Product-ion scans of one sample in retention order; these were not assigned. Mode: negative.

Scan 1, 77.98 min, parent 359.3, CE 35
341.3 : 100
343.5 : 4

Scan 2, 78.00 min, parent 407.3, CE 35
311.0 : 8
329.4 : 7
343.4 : 24
361.3 : 19
389.3 : 100

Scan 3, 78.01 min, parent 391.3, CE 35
305.3 : 3
327.4 : 21
337.3 : 4
345.3 : 100
355.4 : 5
373.3 : 11

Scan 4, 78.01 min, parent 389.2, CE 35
219.1 : 6
247.1 : 8
261.3 : 8
273.1 : 4
275.3 : 8
287.2 : 6
289.4 : 5
301.0 : 3
303.3 : 3
317.2 : 4
321.0 : 3
325.4 : 6
343.2 : 17
344.9 : 4
353.3 : 8
371.3 : 100
372.2 : 15
373.4 : 9

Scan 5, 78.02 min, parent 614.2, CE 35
255.5 : 11
458.5 : 44
479.0 : 49
511.9 : 11
518.3 : 100
537.6 : 73
546.2 : 54
546.8 : 23
567.5 : 47
571.9 : 23
583.6 : 92
588.6 : 11
591.0 : 76
596.1 : 40

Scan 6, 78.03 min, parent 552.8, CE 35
203.8 : 14
205.0 : 6
221.8 : 100
222.9 : 10
454.3 : 17
456.3 : 90
457.4 : 11
464.4 : 4
466.6 : 6
476.3 : 4
478.3 : 4
506.1 : 12
507.2 : 10
508.0 : 13
509.3 : 4
510.3 : 5
514.4 : 7
515.7 : 10
516.5 : 11
534.3 : 8
535.0 : 6
552.8 : 5

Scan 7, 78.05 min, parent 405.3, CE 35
311.0 : 12
329.4 : 3
343.4 : 19
361.2 : 21
389.3 : 100

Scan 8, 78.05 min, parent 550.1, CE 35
201.8 : 12
219.9 : 59
454.3 : 100
468.7 : 4
505.7 : 6
512.0 : 5
514.3 : 39
532.6 : 6

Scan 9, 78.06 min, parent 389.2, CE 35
157.1 : 5
201.2 : 5
219.3 : 6
247.1 : 4
261.4 : 6
275.3 : 7
289.2 : 4
301.2 : 7
303.3 : 9
325.4 : 8
343.2 : 16
371.3 : 100
372.5 : 16
373.4 : 5
374.6 : 4

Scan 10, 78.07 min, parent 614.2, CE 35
294.4 : 4
321.3 : 4
411.5 : 27
460.1 : 15
461.4 : 16
493.1 : 16
516.1 : 35
524.5 : 15
527.9 : 15
532.6 : 41
546.5 : 7
552.2 : 14
567.2 : 20
568.1 : 100
569.8 : 28
573.9 : 4
579.3 : 9
596.1 : 24
599.9 : 55

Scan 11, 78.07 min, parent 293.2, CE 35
193.2 : 88
249.3 : 100
275.0 : 16

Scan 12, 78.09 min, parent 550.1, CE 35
201.8 : 16
219.9 : 41
454.3 : 100
504.6 : 4
506.1 : 8
514.4 : 27
531.9 : 4

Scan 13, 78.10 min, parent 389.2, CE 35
213.3 : 5
247.2 : 12
261.2 : 10
275.3 : 12
289.3 : 6
301.3 : 11
343.1 : 21
371.3 : 100
372.4 : 14
373.5 : 12

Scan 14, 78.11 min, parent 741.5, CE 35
245.3 : 3
277.4 : 8
413.4 : 6
442.1 : 4
483.6 : 9
505.3 : 100
682.9 : 5
698.2 : 14
721.9 : 4

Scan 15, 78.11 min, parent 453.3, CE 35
407.4 : 100
417.1 : 3
435.1 : 8

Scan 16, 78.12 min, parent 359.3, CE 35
341.4 : 100
343.2 : 5

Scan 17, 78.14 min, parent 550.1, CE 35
202.0 : 14
219.9 : 57
454.2 : 100
503.8 : 8
512.2 : 6
514.2 : 36
532.4 : 8

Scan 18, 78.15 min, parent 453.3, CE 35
407.4 : 100
435.3 : 4

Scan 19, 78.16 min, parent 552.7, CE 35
175.8 : 3
202.0 : 3
203.0 : 4
203.9 : 16
219.9 : 3
220.7 : 4
221.9 : 79
364.2 : 3
454.1 : 3
456.2 : 100
457.3 : 16
491.4 : 5
495.4 : 4
506.1 : 10
507.2 : 3
508.1 : 6
512.1 : 6
514.2 : 12
516.2 : 23
517.3 : 5
534.5 : 13

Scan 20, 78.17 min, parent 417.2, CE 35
169.2 : 11
225.0 : 7
277.4 : 5
281.2 : 10
285.4 : 8
329.3 : 5
345.1 : 5
349.0 : 24
353.3 : 89
363.3 : 8
367.1 : 5
371.0 : 55
371.8 : 16
373.5 : 41
375.3 : 4
378.6 : 16
389.1 : 13
399.2 : 100
401.2 : 14
408.4 : 5
413.4 : 4
417.5 : 8

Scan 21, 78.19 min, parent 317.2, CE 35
299.2 : 100
301.2 : 4

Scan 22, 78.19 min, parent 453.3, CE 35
407.4 : 100
435.1 : 6

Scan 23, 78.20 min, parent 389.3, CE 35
129.0 : 3
185.0 : 5
201.2 : 4
205.2 : 3
233.2 : 11
247.3 : 6
261.3 : 10
273.2 : 6
275.3 : 10
289.3 : 7
301.4 : 8
325.4 : 7
343.3 : 21
344.9 : 7
353.5 : 6
371.4 : 100
372.4 : 18
373.4 : 17

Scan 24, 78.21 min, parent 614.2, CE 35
239.0 : 6
331.1 : 27
388.2 : 18
397.5 : 31
500.2 : 29
516.8 : 24
517.4 : 30
519.3 : 6
532.3 : 9
539.6 : 13
540.4 : 18
545.8 : 44
560.2 : 58
568.2 : 53
570.4 : 100
576.8 : 14
582.2 : 20
596.0 : 32
597.0 : 9
613.9 : 17

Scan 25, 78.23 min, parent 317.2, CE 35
299.3 : 100

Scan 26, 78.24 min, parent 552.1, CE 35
166.9 : 5
201.9 : 9
203.8 : 13
219.7 : 3
221.2 : 8
221.9 : 62
338.0 : 5
452.1 : 3
454.2 : 14
455.7 : 8
456.4 : 100
462.3 : 5
506.1 : 11
507.4 : 9
508.5 : 7
514.3 : 15
516.4 : 51
522.8 : 3
533.9 : 13
534.8 : 12
535.5 : 4
536.6 : 4

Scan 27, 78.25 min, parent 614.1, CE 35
281.3 : 19
360.0 : 32
409.3 : 14
432.6 : 16
443.3 : 16
458.1 : 25
463.3 : 43
467.1 : 28
488.4 : 33
516.3 : 16
518.3 : 100
545.5 : 25
549.4 : 14
556.1 : 15
568.1 : 32
569.3 : 24
570.6 : 38
574.2 : 28
575.1 : 29
593.0 : 15
597.5 : 18
605.0 : 56

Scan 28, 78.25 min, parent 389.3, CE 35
191.0 : 5
247.3 : 6
259.2 : 4
261.2 : 16
275.1 : 12
287.1 : 6
289.2 : 13
301.3 : 7
329.3 : 5
343.3 : 13
371.3 : 100
372.3 : 16
373.3 : 8

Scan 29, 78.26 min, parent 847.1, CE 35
471.5 : 15
475.3 : 9
488.4 : 15
497.4 : 21
515.2 : 32
516.2 : 100
695.5 : 25
738.0 : 17
750.7 : 62
754.7 : 76
773.8 : 58
800.4 : 36
801.9 : 13
803.5 : 57
811.2 : 60
815.9 : 56
819.9 : 17
825.1 : 26
829.3 : 52
830.2 : 17
832.6 : 20
837.5 : 52

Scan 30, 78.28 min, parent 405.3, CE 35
341.3 : 21
359.2 : 100
387.4 : 9

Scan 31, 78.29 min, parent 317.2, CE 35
299.3 : 100
301.2 : 4

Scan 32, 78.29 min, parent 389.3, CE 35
219.0 : 4
227.2 : 5
247.3 : 16
261.3 : 12
275.1 : 5
289.3 : 7
293.0 : 4
301.3 : 6
303.2 : 7
315.3 : 4
343.1 : 13
345.3 : 4
353.4 : 3
371.4 : 100
372.5 : 15
373.5 : 8

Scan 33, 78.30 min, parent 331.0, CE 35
285.0 : 13
313.3 : 100
315.3 : 3

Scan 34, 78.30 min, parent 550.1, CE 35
203.9 : 11
219.9 : 6
221.9 : 53
297.1 : 4
309.7 : 7
414.2 : 4
454.4 : 6
456.3 : 100
466.6 : 4
477.5 : 7
484.4 : 5
489.4 : 3
507.3 : 4
508.3 : 3
514.3 : 9
516.2 : 31
533.9 : 29
534.7 : 5

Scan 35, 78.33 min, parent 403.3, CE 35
341.4 : 29
358.7 : 5
359.3 : 100
386.7 : 4
387.5 : 12

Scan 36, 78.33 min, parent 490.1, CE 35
443.5 : 6
444.3 : 4
452.3 : 3
454.3 : 100

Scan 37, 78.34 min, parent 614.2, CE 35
254.8 : 22
293.1 : 18
358.3 : 13
373.0 : 10
475.1 : 8
524.5 : 15
532.9 : 26
542.2 : 20
551.4 : 34
557.6 : 24
568.3 : 34
570.1 : 41
576.1 : 100
577.3 : 17
578.2 : 65
582.2 : 20
590.3 : 8
593.1 : 14
594.2 : 11
595.6 : 19
597.1 : 22
608.4 : 10

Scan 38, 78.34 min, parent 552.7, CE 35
168.7 : 4
204.0 : 10
215.1 : 4
219.9 : 11
221.9 : 80
301.1 : 4
444.2 : 3
454.2 : 6
456.3 : 100
457.3 : 21
465.4 : 3
481.3 : 5
506.3 : 10
507.3 : 14
509.2 : 11
514.2 : 15
515.8 : 4
516.4 : 36
517.5 : 7
522.6 : 8
534.5 : 6
535.4 : 4

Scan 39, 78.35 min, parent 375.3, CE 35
127.1 : 3
157.3 : 6
201.2 : 5
233.3 : 5
256.1 : 4
287.1 : 4
309.2 : 3
315.3 : 5
329.1 : 6
331.1 : 10
339.2 : 15
343.2 : 14
347.6 : 3
356.2 : 3
357.3 : 100

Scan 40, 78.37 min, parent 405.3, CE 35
341.4 : 25
359.2 : 100
387.2 : 9

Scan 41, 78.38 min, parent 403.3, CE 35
199.2 : 3
307.0 : 5
334.9 : 5
339.3 : 88
357.2 : 100
367.2 : 4
385.2 : 24
387.3 : 8

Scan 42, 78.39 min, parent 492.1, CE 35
445.5 : 13
446.3 : 9
454.2 : 42
455.4 : 23
456.2 : 100
474.1 : 6

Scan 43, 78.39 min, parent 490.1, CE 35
444.2 : 5
445.8 : 4
454.3 : 100

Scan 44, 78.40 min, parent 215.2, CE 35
86.6 : 4
101.0 : 12
127.0 : 13
137.2 : 7
145.0 : 23
153.0 : 36
155.2 : 4
157.2 : 10
169.1 : 100
171.0 : 90
174.0 : 12
187.1 : 8
197.1 : 59
199.1 : 82

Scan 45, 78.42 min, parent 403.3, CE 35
153.2 : 7
339.2 : 100
357.3 : 95
365.2 : 4
385.3 : 27
387.3 : 15

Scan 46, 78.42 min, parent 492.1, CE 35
445.2 : 9
446.0 : 5
454.3 : 34
455.2 : 30
456.3 : 100
473.7 : 5

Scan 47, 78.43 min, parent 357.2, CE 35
187.1 : 3
215.2 : 3
285.3 : 4
299.3 : 3
311.1 : 5
313.2 : 5
321.7 : 3
323.3 : 13
339.3 : 100
341.3 : 7

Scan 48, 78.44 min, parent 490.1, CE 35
443.1 : 4
444.3 : 4
454.3 : 100
471.2 : 4

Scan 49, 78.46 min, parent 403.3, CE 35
306.7 : 3
334.9 : 4
339.3 : 91
357.0 : 100
360.1 : 3
385.5 : 23
387.5 : 7

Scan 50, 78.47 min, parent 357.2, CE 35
243.2 : 4
257.1 : 4
271.2 : 5
285.3 : 9
297.3 : 5
313.2 : 5
315.3 : 3
323.3 : 9
339.4 : 100
341.4 : 9

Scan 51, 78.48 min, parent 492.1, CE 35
445.4 : 8
454.3 : 38
455.2 : 16
456.3 : 100

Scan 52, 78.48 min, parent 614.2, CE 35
257.0 : 34
365.5 : 17
368.4 : 17
473.7 : 38
496.1 : 34
497.8 : 8
499.4 : 10
521.6 : 20
525.4 : 23
533.8 : 39
557.1 : 13
567.0 : 37
568.1 : 100
569.2 : 39
570.4 : 64
578.3 : 41
579.0 : 8
585.7 : 18
592.8 : 65
594.2 : 36
595.5 : 41
596.1 : 52

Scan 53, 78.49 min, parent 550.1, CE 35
166.9 : 4
201.8 : 5
203.9 : 15
219.8 : 19
221.8 : 73
283.1 : 14
298.0 : 5
434.3 : 5
455.7 : 8
456.3 : 100
490.3 : 5
506.4 : 4
507.2 : 4
508.1 : 5
514.4 : 20
516.1 : 50
530.2 : 7
534.0 : 9
535.0 : 7
537.3 : 4
543.0 : 10
546.3 : 7

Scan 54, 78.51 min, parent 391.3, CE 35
327.2 : 16
337.3 : 9
344.8 : 5
345.4 : 100
373.3 : 34

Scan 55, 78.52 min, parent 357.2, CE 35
229.2 : 3
257.3 : 3
271.4 : 4
285.3 : 5
299.3 : 4
311.0 : 4
313.1 : 4
323.3 : 9
339.3 : 100
341.3 : 9

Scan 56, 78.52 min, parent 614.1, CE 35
268.2 : 9
281.9 : 10
283.3 : 6
387.1 : 23
396.9 : 8
512.3 : 7
527.9 : 10
547.5 : 12
549.8 : 8
554.3 : 11
566.9 : 16
569.1 : 18
569.9 : 26
578.3 : 30
587.3 : 7
589.2 : 17
593.1 : 7
595.6 : 100
596.6 : 73
599.8 : 29
608.1 : 15
613.8 : 34

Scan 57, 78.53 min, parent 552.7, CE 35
203.9 : 24
219.9 : 6
221.1 : 22
221.9 : 74
294.2 : 6
313.8 : 10
452.1 : 5
455.7 : 9
456.4 : 100
457.4 : 17
506.1 : 19
507.5 : 14
508.5 : 8
514.4 : 16
515.7 : 14
516.5 : 14
517.3 : 21
521.3 : 11
533.7 : 9
534.4 : 19
535.2 : 11
536.7 : 14

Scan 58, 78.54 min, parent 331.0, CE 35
285.1 : 7
312.2 : 7
313.4 : 100
315.0 : 8

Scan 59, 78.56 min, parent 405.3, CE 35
292.8 : 4
311.0 : 9
329.4 : 5
343.4 : 28
361.2 : 17
371.3 : 5
389.4 : 100

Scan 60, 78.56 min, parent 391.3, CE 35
327.5 : 18
341.4 : 4
345.3 : 100
355.3 : 5
371.3 : 5
372.7 : 5
373.4 : 29
374.5 : 3

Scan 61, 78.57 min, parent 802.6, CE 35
452.7 : 4
458.4 : 3
472.3 : 15
654.0 : 6
655.1 : 3
694.3 : 10
739.9 : 11
742.7 : 100
746.9 : 8
755.0 : 16
756.2 : 22
757.0 : 18
766.4 : 4
782.0 : 4
784.6 : 5
793.3 : 23
802.6 : 5

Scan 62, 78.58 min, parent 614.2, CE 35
231.2 : 16
314.3 : 20
358.6 : 12
422.6 : 18
476.9 : 8
495.3 : 13
523.1 : 6
529.9 : 75
534.4 : 4
542.2 : 40
545.7 : 19
567.1 : 39
568.8 : 5
570.1 : 12
577.9 : 7
579.4 : 50
589.9 : 37
591.0 : 9
595.3 : 100
596.5 : 45
598.6 : 7
599.8 : 13

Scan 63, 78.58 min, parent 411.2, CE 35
281.3 : 12
304.9 : 9
309.0 : 8
313.1 : 8
315.8 : 7
317.2 : 9
321.7 : 7
339.4 : 100
343.1 : 16
354.3 : 9
357.4 : 57
365.0 : 14
367.1 : 27
368.2 : 9
373.3 : 16
383.3 : 9
385.2 : 9
391.3 : 27
393.4 : 55
395.2 : 30
396.3 : 9
403.2 : 7

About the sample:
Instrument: LTQ-FT (Thermo Fisher Scientific)
Run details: blank injection
Title: LC-MS analysis of parsley
Accession: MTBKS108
